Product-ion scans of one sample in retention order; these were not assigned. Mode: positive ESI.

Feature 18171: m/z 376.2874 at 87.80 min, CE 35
108.9767;165
122.1193;118
189.1520;248
227.8785;311
238.9951;126
255.0284;296
291.2094;278
327.0022;60
332.1160;320
341.1103;999
344.9731;87
348.0561;344
358.2959;101
358.9957;716

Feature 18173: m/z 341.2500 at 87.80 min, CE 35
307.1955;77
325.2096;999

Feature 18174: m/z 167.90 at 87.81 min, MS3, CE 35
109.9593;788
122.0502;84
125.9128;834
127.0780;52
138.0768;561
140.1697;95
150.0279;999

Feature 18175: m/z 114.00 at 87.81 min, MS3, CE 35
95.9767;999

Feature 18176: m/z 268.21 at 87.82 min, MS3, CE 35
212.0992;999
252.1912;50

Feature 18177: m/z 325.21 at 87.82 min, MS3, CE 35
134.9801;48
142.9183;76
171.0197;83
223.0443;49
241.2778;62
247.2308;189
249.2711;91
279.3316;60
307.2628;999

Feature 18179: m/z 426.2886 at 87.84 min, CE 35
146.9957;54
159.1926;113
191.1645;183
233.1795;43
281.1953;274
301.8780;318
307.3014;129
310.2930;85
346.0972;126
359.1661;74
364.0835;172
376.7237;105
391.0716;125
408.2497;999
409.2672;265

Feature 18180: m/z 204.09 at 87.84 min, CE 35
113.8724;576
125.9760;195
137.9680;251
143.9244;137
149.9987;94
155.9385;166
167.9303;999
185.9778;269

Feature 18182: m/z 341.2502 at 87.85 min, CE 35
307.0908;76
325.2390;999

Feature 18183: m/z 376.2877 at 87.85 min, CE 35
155.1765;48
183.1664;106
203.2460;165
229.1406;106
246.1523;100
262.9615;58
265.1615;96
279.2582;45
307.3116;95
326.8799;251
330.0991;149
340.4105;157
341.2713;999
344.2426;54
348.3600;282
355.2198;169
358.2030;800
359.2319;168

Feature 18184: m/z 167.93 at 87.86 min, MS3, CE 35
85.0414;41
97.9557;103
108.2340;111
109.9767;999
125.9807;986
127.1183;130
137.8866;385
139.9708;75
150.0394;682

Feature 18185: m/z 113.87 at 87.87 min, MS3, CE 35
95.9464;999

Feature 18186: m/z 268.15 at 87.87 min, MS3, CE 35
212.0482;999
252.1668;75

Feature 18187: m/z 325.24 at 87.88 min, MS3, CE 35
110.9193;225
118.4268;133
119.0810;296
121.2065;172
131.0086;109
152.9855;121
155.1465;243
165.2930;73
170.3767;73
171.0639;115
185.2086;310
206.9769;139
243.2499;119
247.2070;600
249.2120;157
265.0450;108
270.9930;182
307.3182;999

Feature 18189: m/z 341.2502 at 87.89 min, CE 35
135.0125;47
247.2929;43
305.2795;40
323.3383;999

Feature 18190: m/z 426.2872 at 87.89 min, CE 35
177.1945;64
237.1816;66
260.3174;88
281.0728;80
295.3160;70
304.2572;141
324.2658;73
326.3105;89
334.0580;107
339.2675;73
380.3824;91
384.7205;84
390.1555;366
391.1402;115
396.3005;78
398.3576;120
408.2337;999
409.1096;252

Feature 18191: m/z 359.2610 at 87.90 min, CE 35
187.0250;90
228.9085;68
341.3390;999

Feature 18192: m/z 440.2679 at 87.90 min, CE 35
155.0859;106
186.0692;811
190.9861;219
221.1060;83
239.0674;80
277.3367;127
295.1311;105
298.3498;212
350.4291;122
353.2956;480
355.1664;250
381.3116;81
386.2399;236
387.1930;272
394.4276;146
404.0836;270
405.4045;69
422.3857;999

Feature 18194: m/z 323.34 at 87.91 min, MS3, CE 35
149.0829;80
155.0893;81
157.0927;68
167.2720;75
169.0463;437
183.0402;834
194.8786;68
197.1618;250
204.9977;78
245.3284;259
247.2192;228
265.0710;102
277.3404;80
281.2029;72
287.4151;363
295.3082;406
305.3573;999
306.2342;111

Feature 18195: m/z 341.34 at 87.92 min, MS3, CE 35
110.9766;41
119.0438;48
121.0022;167
135.1440;79
145.0291;85
151.0891;67
158.9942;59
172.9497;271
187.0671;246
204.8344;109
233.3666;291
251.1857;188
264.9604;50
305.5398;52
323.2775;999

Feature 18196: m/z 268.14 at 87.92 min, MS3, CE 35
212.0473;999
252.1265;60

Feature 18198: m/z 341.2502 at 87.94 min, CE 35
247.2065;75
299.2188;44
323.2881;999

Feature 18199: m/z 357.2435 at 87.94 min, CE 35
251.2284;320
315.3142;46
323.3130;63
341.2754;999

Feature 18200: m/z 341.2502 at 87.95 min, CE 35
307.1292;78
325.3339;999

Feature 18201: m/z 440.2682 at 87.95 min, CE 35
146.9950;62
186.1957;90
200.9553;65
221.0497;87
277.3080;63
294.9850;65
298.2467;105
310.1141;64
315.3420;104
333.1950;61
346.3636;82
353.3844;97
384.4251;106
393.2682;69
405.2097;114
419.9605;82
422.1955;999
423.0349;121

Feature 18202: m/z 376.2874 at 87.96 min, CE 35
154.0014;73
196.8237;115
227.1450;91
232.0047;73
284.2794;47
299.2249;59
304.8801;217
309.2963;73
323.3779;135
327.3015;451
347.8018;182
357.7801;999
359.1458;387
363.3194;213

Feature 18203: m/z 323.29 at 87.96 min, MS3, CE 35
109.1617;105
130.8924;232
141.0108;86
143.1435;78
154.9081;240
167.1030;130
168.9858;90
170.9526;65
183.1429;999
205.2409;111
239.2181;135
245.3443;427
251.5011;66
254.8324;186
269.5167;101
279.2183;150
281.3930;227
305.2643;333

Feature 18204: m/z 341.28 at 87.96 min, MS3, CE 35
136.8510;99
149.1906;108
159.0373;188
185.1335;113
186.9801;240
201.0316;128
233.2584;361
247.5188;277
251.4063;669
285.5391;50
313.2918;110
323.3277;999

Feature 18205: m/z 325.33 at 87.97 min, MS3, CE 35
117.0585;76
120.9742;67
140.9109;77
156.8274;53
166.9594;78
169.1020;157
170.9214;68
184.9021;177
219.0663;51
222.9963;51
225.2906;191
226.9222;64
247.1830;143
279.4049;61
289.1885;102
293.2886;53
305.1580;141
307.2606;999

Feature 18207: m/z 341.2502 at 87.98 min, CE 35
244.9354;55
247.2588;42
299.2188;42
323.2565;999

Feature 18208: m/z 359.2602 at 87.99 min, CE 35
151.1812;40
245.2227;40
251.1486;481
265.2645;107
315.1213;98
323.2045;45
341.2006;999
350.3810;41

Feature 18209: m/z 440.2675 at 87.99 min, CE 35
143.0746;123
155.0438;68
175.1118;95
231.0197;90
263.2259;57
277.3212;132
278.9051;127
328.2965;141
336.1890;107
339.3067;143
340.1989;57
346.3061;242
353.2549;90
385.9639;88
387.3116;97
389.2738;117
422.2997;999
431.2497;120

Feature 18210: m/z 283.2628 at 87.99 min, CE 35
115.0436;46
134.9187;80
137.0148;47
149.1537;41
177.1481;83
196.8684;42
198.8217;107
204.9029;120
222.9789;42
224.8258;154
238.8049;52
241.1247;84
247.2313;695
255.2515;107
265.2675;999
266.0063;78

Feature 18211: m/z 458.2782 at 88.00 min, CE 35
218.9925;192
221.0041;102
279.0179;122
312.3000;144
365.3286;327
395.2766;410
425.9006;222
440.4675;999
441.2912;856

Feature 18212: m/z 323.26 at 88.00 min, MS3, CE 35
119.1686;74
121.0301;66
131.0251;142
144.9091;52
157.0329;63
165.1714;88
169.1696;108
183.0946;229
191.4118;148
197.0920;127
245.2313;57
251.3218;64
265.1849;96
295.3908;192
305.3868;999
307.2788;73

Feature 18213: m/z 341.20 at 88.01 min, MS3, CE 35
120.9963;168
132.8546;148
135.1351;170
149.0406;115
158.9656;237
172.7357;326
187.1577;140
201.0842;175
207.1893;67
233.1589;454
245.0528;132
247.2254;148
251.3877;299
270.7105;43
287.4013;81
323.2154;999

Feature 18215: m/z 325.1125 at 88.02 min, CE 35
162.8159;93
247.0421;48
253.2286;62
258.8105;65
268.1876;999
269.2252;859
271.0128;314
287.7727;55
288.8144;976
307.1685;203

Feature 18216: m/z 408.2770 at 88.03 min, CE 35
142.1440;408
154.8282;158
195.1825;228
348.2516;227
371.9166;524
377.2749;174
390.0989;799
391.0168;999

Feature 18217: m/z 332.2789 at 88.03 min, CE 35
126.9786;134
137.1561;178
153.0865;272
196.8712;187
201.0947;174
203.0948;167
225.2599;124
239.1375;313
242.3013;228
248.8749;299
251.2162;150
268.2485;146
279.0602;723
282.9781;478
296.9984;448
301.1461;233
314.2996;999
315.0856;347

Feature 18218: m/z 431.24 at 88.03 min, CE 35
158.0107;193
206.8906;445
209.1271;512
212.8023;364
227.2443;368
229.0137;315
259.1905;999
269.8557;271
275.2704;147
301.3042;337
311.0413;226
317.2573;637
321.3414;336
329.3088;503
337.1257;299
385.2311;423
397.2589;286
413.3019;267

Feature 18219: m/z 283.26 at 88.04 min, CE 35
95.0413;108
97.1012;56
101.0413;64
109.0478;59
114.9978;51
135.0557;120
149.0171;155
165.0687;49
168.9400;82
176.8471;45
193.0352;41
205.1060;72
224.9809;75
247.2038;614
265.1112;999
274.1434;46

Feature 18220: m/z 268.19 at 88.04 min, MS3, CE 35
212.0943;999
252.2028;41

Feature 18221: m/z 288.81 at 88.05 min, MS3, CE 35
116.9633;677
126.8042;999
132.9933;904

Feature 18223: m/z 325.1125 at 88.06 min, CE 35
144.9393;76
162.8776;57
213.1772;45
258.7268;190
261.2191;66
268.1443;710
269.2365;709
270.9101;155
288.1737;77
288.9324;999
307.0502;279

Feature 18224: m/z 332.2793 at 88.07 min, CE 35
121.0246;221
149.0731;225
150.9308;163
164.9897;999
170.1300;168
203.1266;116
215.0508;210
220.8318;711
237.1310;152
242.2549;347
242.9927;247
278.1816;277
279.2662;967
283.3350;190
287.9746;211
290.8265;320
308.8665;447
315.2900;992

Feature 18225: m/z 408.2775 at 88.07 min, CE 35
133.1488;64
141.1798;141
146.9428;62
197.1834;202
233.0654;69
243.0848;68
247.9960;61
262.1589;127
287.1202;122
323.3870;89
337.2682;144
343.1823;153
345.2912;74
359.3015;362
361.2607;82
373.4010;182
390.2714;999
391.1150;342

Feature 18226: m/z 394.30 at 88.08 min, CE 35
112.7886;500
140.9234;667
204.2151;999
352.4243;679

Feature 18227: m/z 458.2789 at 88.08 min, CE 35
229.1016;77
233.0753;53
259.2638;60
296.2326;52
325.2700;90
371.9558;76
383.4575;79
402.8156;77
405.3363;128
409.1533;444
411.3492;90
412.2903;76
413.8479;113
427.2643;67
439.3094;125
440.3168;999
441.5382;85
449.3290;78

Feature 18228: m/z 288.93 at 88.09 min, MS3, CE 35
126.8600;608
243.1998;999
253.1814;990
270.8022;917
271.5487;877

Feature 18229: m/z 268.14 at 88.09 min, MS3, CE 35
212.0400;999
252.1730;42

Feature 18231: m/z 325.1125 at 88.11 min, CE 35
162.8011;92
199.0326;41
241.1180;41
253.0753;87
258.2753;121
260.8547;44
268.1753;616
269.2765;759
270.9781;328
288.8254;999
307.1727;214

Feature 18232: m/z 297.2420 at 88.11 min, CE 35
196.9954;70
210.9576;47
221.1445;43
233.2043;47
237.1892;68
239.1277;138
251.2226;90
261.0623;54
279.1917;999

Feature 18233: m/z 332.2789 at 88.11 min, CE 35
124.9656;102
141.1708;106
155.1209;74
200.0891;102
200.9992;138
216.0309;100
216.8912;117
227.2529;249
229.1058;93
239.2550;67
242.9435;197
254.2781;60
267.1740;101
276.1613;71
279.2623;999
282.9841;100
314.3289;722
315.3682;142

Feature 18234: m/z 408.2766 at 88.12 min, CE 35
163.0690;52
173.0153;64
205.0542;153
211.0650;71
267.0029;61
274.2182;243
299.3151;150
318.9225;100
341.1982;100
343.2716;222
352.9518;130
355.2567;113
357.9482;80
359.4337;207
362.0481;74
372.3446;190
390.3128;999
391.0417;90

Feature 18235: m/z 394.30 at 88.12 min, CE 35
135.1715;89
152.0836;160
196.8306;242
217.2355;182
232.7550;165
243.0062;291
289.0381;104
304.9129;407
315.8770;123
335.1604;138
340.0488;302
341.2753;691
346.2616;208
358.9831;321
366.3382;119
377.3464;999
385.2273;121
385.8907;410

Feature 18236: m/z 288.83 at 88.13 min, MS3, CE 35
219.4614;370
243.2236;471
253.0283;999

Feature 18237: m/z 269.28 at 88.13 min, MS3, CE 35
211.9254;248
213.1406;999
253.2827;146

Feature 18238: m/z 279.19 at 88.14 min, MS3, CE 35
95.0552;176
109.1172;280
121.1104;166
122.7681;159
137.1154;159
145.0867;254
146.9059;242
151.0979;212
162.9501;211
176.9964;225
183.0868;309
191.2452;299
203.0358;374
217.1093;174
221.2299;889
243.1439;639
251.2238;169
261.1282;999

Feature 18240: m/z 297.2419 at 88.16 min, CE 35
196.9546;75
239.1930;136
251.1564;59
261.2400;66
279.2613;999

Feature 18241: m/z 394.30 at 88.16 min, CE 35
148.9588;90
150.9816;113
165.0976;129
180.1289;115
210.0399;86
221.1772;92
242.9635;132
244.8342;67
256.3109;82
300.3159;333
304.3259;96
332.1284;96
341.2924;371
353.2476;187
358.3154;280
362.8562;242
366.0974;133
376.3749;999

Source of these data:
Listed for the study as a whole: food metagenome, blank sample
Mass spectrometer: LTQ-FT (Thermo Fisher Scientific)
Run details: organism: food metagenome; food: Honey
Dataset: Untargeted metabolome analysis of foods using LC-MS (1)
